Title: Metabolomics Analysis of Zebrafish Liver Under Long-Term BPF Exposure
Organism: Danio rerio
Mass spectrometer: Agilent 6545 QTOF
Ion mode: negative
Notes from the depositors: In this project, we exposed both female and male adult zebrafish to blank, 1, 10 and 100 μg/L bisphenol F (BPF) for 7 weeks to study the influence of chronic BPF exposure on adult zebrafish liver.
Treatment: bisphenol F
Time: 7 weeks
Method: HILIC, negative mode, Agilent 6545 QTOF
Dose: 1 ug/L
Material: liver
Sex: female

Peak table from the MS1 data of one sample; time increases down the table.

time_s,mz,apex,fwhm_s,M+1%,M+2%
11,196.0,3.2e2,12,-,-
22,491.0,2.7e2,13,-,-
37,261.9,4.5e2,4,-,-
38,279.9,3.5e2,6,-,-
41,256.2,3.3e2,5,-,-
44,485.1,4.4e2,14,-,-
44,210.9,4.0e2,12,-,-
45,101.0,4.2e2,13,-,-
46,238.1,2.9e2,13,-,-
47,258.9,4.5e2,15,-,-
47,93.0,3.4e2,36,-,-
49,101.1,4.0e2,8,-,-
50,136.0,4.5e2,17,-,-
50,414.9,2.9e2,8,-,-
53,150.0,2.8e2,5,-,-
56,771.5,4.4e2,4,-,-
56,535.3,3.8e2,6,-,-
58,524.3,3.8e2,4,-,-
59,349.3,4.3e2,6,-,-
59,271.2,3.9e2,6,-,-
59,820.5,3.7e2,4,-,-
60,343.2,3.6e2,4,-,-
61,555.3,4.3e2,4,-,-
61,221.2,3.5e2,6,-,-
62,299.3,4.1e2,8,-,-
62,251.2,4.1e2,6,-,-
62,205.2,4.0e2,7,-,-
62,436.2,4.0e2,8,-,-
62,415.3,3.3e2,4,-,-
63,772.5,4.1e2,5,-,-
63,810.5,3.5e2,7,-,-
63,812.5,3.5e2,4,-,-
63,347.2,3.4e2,4,-,-
64,716.5,4.5e2,5,-,-
64,239.1,4.4e2,8,-,-
65,838.5,3.9e2,5,-,-
67,165.0,4.3e2,5,-,-
70,260.1,3.9e2,6,-,-
73,546.2,3.8e2,4,-,-
74,85.0,3.5e2,6,-,-
75,500.3,3.7e2,4,-,-
78,174.0,4.0e2,14,-,-
80,214.9,4.3e2,17,-,-
80,296.1,4.1e2,4,-,-
80,147.0,3.5e2,6,-,-
81,173.0,4.5e2,9,-,-
82,175.0,3.4e2,9,-,-
82,346.9,3.3e2,9,-,-
83,232.9,4.3e2,9,-,-
83,214.0,4.3e2,9,-,-
83,513.2,2.6e2,10,-,-
87,498.3,3.0e2,6,-,-
88,742.4,3.6e2,10,-,-
91,107.9,3.8e2,16,-,-
91,194.9,3.1e2,14,-,-
96,284.3,3.1e2,10,-,-
96,109.0,3.0e2,10,-,-
101,261.0,4.4e2,4,-,-
101,276.9,3.3e2,7,-,-
102,885.5,2.8e2,6,-,-
103,893.6,3.8e2,9,-,-
103,883.5,3.7e2,8,-,-
103,846.6,2.9e2,7,-,-
104,101.0,4.0e2,9,-,-
104,265.1,3.5e2,15,-,-
104,966.0,3.1e2,15,-,-
105,791.5,2.8e2,7,-,-
106,168.1,4.3e2,8,-,-
106,150.0,4.0e2,67,-,-
107,763.5,3.9e2,8,-,-
109,241.1,4.3e2,5,-,-
111,256.2,4.1e2,8,-,-
111,125.9,3.6e2,51,-,-
112,467.3,4.5e2,5,-,-
113,276.1,4.2e2,5,-,-
115,101.1,3.8e2,16,-,-
116,93.0,3.4e2,18,-,-
117,250.1,3.4e2,5,-,-
119,85.0,3.8e2,7,-,-
124,83.0,4.4e2,7,-,-
124,105.0,3.8e2,5,-,-
128,272.9,3.2e2,16,-,-
130,284.3,4.1e2,45,-,-
130,231.6,3.7e2,11,-,-
130,256.2,3.7e2,31,-,-
131,105.9,4.1e2,47,-,-
131,101.0,3.2e2,8,-,-
134,106.0,3.1e2,27,-,-
140,101.0,4.4e2,14,-,-
140,224.5,3.6e2,10,-,-
142,485.1,3.5e2,41,-,-
142,499.2,2.7e2,4,-,-
143,73.0,3.5e2,8,-,-
145,163.0,4.3e2,9,-,-
145,208.0,3.5e2,6,-,-
146,101.0,3.6e2,16,-,-
146,210.9,2.9e2,13,-,-
146,343.1,2.6e2,6,-,-
147,175.0,2.5e2,8,-,-
148,338.9,2.2e2,8,-,-
